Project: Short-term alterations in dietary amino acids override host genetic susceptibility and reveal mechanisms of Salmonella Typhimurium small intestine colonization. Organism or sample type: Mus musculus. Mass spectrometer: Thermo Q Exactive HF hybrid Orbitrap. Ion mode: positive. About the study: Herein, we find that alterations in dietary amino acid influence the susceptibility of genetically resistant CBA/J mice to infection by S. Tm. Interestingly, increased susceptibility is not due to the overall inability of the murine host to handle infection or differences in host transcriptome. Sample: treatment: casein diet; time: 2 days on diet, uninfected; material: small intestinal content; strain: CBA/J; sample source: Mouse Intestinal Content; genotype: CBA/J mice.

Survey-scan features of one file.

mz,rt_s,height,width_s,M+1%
343.1974,442,8.5e5,11,20
316.1503,443,2.9e6,6,-
247.1289,443,1.8e6,5,11
290.1709,443,8.2e5,6,14
667.2931,443,5.4e5,5,33
854.4726,444,7.7e5,6,44
340.1978,445,9.3e5,18,17
322.2124,445,6.4e5,5,22
254.1110,445,4.9e5,4,-
233.1132,445,2.8e6,5,9
232.1292,445,2.2e6,4,9
280.1390,445,1.9e6,22,-
559.3561,445,1.1e6,5,-
262.1397,446,1.6e6,7,12
456.3178,446,1.6e6,8,24
618.3087,446,1.1e6,4,28
531.2771,446,9.3e5,5,25
533.2928,446,8.0e5,7,-
425.2504,446,5.9e5,5,28
379.1644,446,5.6e5,4,16
977.0783,446,5.4e5,4,-
474.2557,446,5.3e5,6,-
462.2556,446,5.1e5,4,-
457.2404,446,5.1e5,8,-
110.0711,446,5.1e5,5,-
276.1553,446,2.7e6,8,15
460.2399,446,6.1e5,6,19
84.0448,446,5.1e5,7,-
205.1184,446,3.6e6,2,11
503.2974,446,1.3e6,5,26
977.5796,446,5.2e5,6,34
405.1979,446,5.2e5,17,23
419.2399,446,4.6e5,7,-
121.0688,447,2.6e6,6,16
303.1661,447,2.1e6,7,-
439.2661,447,4.8e5,6,29
366.2134,447,8.9e5,11,-
374.2032,447,7.4e5,11,29
966.0871,447,2.1e6,5,108
246.1165,447,9.0e5,5,-
748.4059,447,8.0e5,7,-
967.5914,447,7.0e5,3,-
355.1585,447,6.0e5,11,-
336.0952,447,5.5e5,5,-
501.2454,447,5.4e5,6,-
556.2610,447,5.1e5,4,27
362.1918,447,1.4e6,4,-
404.2137,447,7.4e5,8,-
446.2244,447,5.6e5,8,-
262.1285,448,5.8e5,22,-
333.1766,448,2.3e6,14,17
288.1552,448,2.0e6,6,14
175.0714,448,9.8e5,6,-
269.1132,448,6.0e5,5,-
497.2717,448,5.6e5,12,-
458.2509,448,9.2e5,6,-
148.0427,449,1.2e6,5,-
249.6735,449,1.8e6,6,-
588.2985,449,5.3e5,6,31
643.1521,449,4.8e5,4,25
749.0884,449,4.7e5,5,99
565.3178,449,4.6e5,4,-
344.0616,450,1.2e6,5,-
389.2028,450,8.5e5,5,20
430.3022,450,7.4e5,6,-
685.8688,450,5.0e5,4,72
564.3138,450,7.7e5,5,-
390.1868,450,5.7e5,4,21
499.3433,450,2.4e6,6,-
614.3142,450,6.7e5,5,-
503.2611,450,6.0e5,5,37
250.1752,450,5.0e5,6,-
644.3722,451,2.0e6,5,29
530.3296,451,8.0e5,5,25
520.2613,451,6.0e5,5,-
317.1818,451,2.0e6,6,14
329.1817,451,1.5e6,6,18
492.2662,451,5.2e5,6,-
555.2206,452,2.8e6,4,22
316.1502,452,1.4e6,4,18
334.1607,452,1.3e6,6,16
377.2028,452,7.5e5,7,-
763.4132,452,6.0e5,4,81
698.4194,452,5.3e5,5,34
533.2387,452,3.4e6,5,22
503.2457,452,6.6e5,6,-
405.2277,452,2.6e6,4,16
347.1560,452,1.7e6,5,14
331.1974,452,8.9e5,4,15
902.4824,452,6.6e5,5,53
603.3094,452,6.3e5,5,27
264.1012,452,6.0e5,5,-
306.1658,453,1.1e6,5,16
289.1505,453,9.8e5,5,13
857.5127,453,9.7e5,5,91
439.1822,453,8.5e5,5,-
572.0112,453,7.7e5,5,95
332.1215,453,4.9e5,4,-
310.1396,453,3.7e6,4,16
598.3194,453,6.0e5,4,-
375.1873,453,1.2e6,8,20
474.3286,453,7.6e5,5,22
924.4643,453,7.1e5,5,43
315.1775,453,6.0e5,6,-
369.1379,453,5.0e5,5,-
768.3406,453,4.7e5,4,39
382.2447,454,6.1e5,5,-
246.1449,454,3.9e6,4,11
401.2870,454,3.2e6,4,17
531.3500,454,7.7e5,4,-
623.3031,454,6.5e5,6,35
528.2667,454,4.9e5,6,-
120.0655,455,3.7e6,2,-
300.1553,455,8.3e5,14,-
639.3457,455,6.2e5,5,-
347.1924,455,1.8e6,6,17
460.3128,455,1.2e6,5,22
330.1658,455,7.3e5,6,-
469.2769,455,6.3e5,5,26
532.1439,455,6.0e5,5,-
218.1136,455,7.7e5,5,9
311.1237,456,2.2e6,4,17
391.2341,456,5.1e5,7,-
661.8766,456,5.5e5,5,80
323.0638,457,1.0e6,7,-
373.2557,457,1.0e6,5,18
488.2903,457,8.4e5,8,25
320.1815,457,1.0e6,7,15
341.1819,457,7.4e5,22,-
262.1398,457,1.1e6,5,-
266.1598,458,1.9e6,5,13
499.3056,458,6.3e5,6,55
448.2400,458,4.8e5,6,21
274.1396,458,1.2e6,6,12
213.0846,458,5.6e5,5,-
416.2867,459,3.2e6,6,19
218.1248,459,6.1e5,4,-
644.3724,459,5.1e5,6,-
432.2452,460,4.8e5,5,17
430.3024,460,1.4e6,6,22
152.0568,460,1.3e6,5,-
231.0976,460,1.2e6,5,10
453.2818,460,5.9e5,5,-
368.1452,461,1.7e6,5,18
478.2297,461,7.3e5,6,26
502.3236,461,7.0e5,6,-
303.1663,462,1.6e6,6,13
361.1716,462,1.5e6,11,16
559.3814,462,7.6e5,5,30
458.3335,462,5.9e5,5,27
432.2090,462,4.7e5,9,20
586.3923,462,4.6e5,5,24
361.2080,462,8.7e5,5,17
521.3082,462,5.1e5,5,26
374.1822,463,2.0e6,5,-
370.1972,463,9.0e5,5,21
227.1027,463,1.0e6,10,-
404.2139,463,8.5e5,6,-
318.1659,463,9.8e5,7,-
245.1133,463,8.9e5,10,-
368.2292,463,8.2e5,5,22
943.4727,464,7.4e5,5,53
393.2495,464,5.8e5,6,24
373.2809,464,3.3e6,5,21
584.8256,464,7.4e5,5,37
258.1102,464,7.3e5,5,9
224.1129,465,2.8e6,10,-
584.3240,465,1.1e6,6,-
304.1503,465,1.4e6,6,15
262.1398,465,1.4e6,4,-
218.1137,465,8.1e5,4,12
487.2334,465,5.6e5,5,-
147.0765,465,3.3e6,2,-
284.1217,465,6.4e5,4,-
173.0922,466,1.0e6,10,8
391.2374,466,8.7e5,5,-
389.2030,466,6.7e5,5,-
477.2193,466,8.6e5,5,19
431.2137,466,1.8e6,4,-
363.1873,466,7.3e5,5,16
308.1968,466,5.3e5,6,18
232.1293,467,7.8e5,4,-
286.1510,467,7.9e5,5,13
665.3758,467,6.1e5,4,29
454.3023,467,5.3e5,5,27
440.7297,467,8.0e5,4,39
516.3142,467,4.8e5,5,23
274.1397,468,1.4e6,6,-
252.1442,468,8.9e5,6,12
455.2612,469,5.3e5,6,-
362.2290,469,4.6e5,8,37
169.0584,469,1.5e6,2,-
362.1555,469,5.4e5,6,21
101.0710,469,5.3e5,2,-
149.0267,469,4.6e5,6,-
302.1345,470,9.0e5,6,-
149.0638,470,1.2e6,1,-
360.1875,470,6.7e5,5,15
367.1611,470,5.8e5,5,-
390.1982,470,5.5e5,15,-
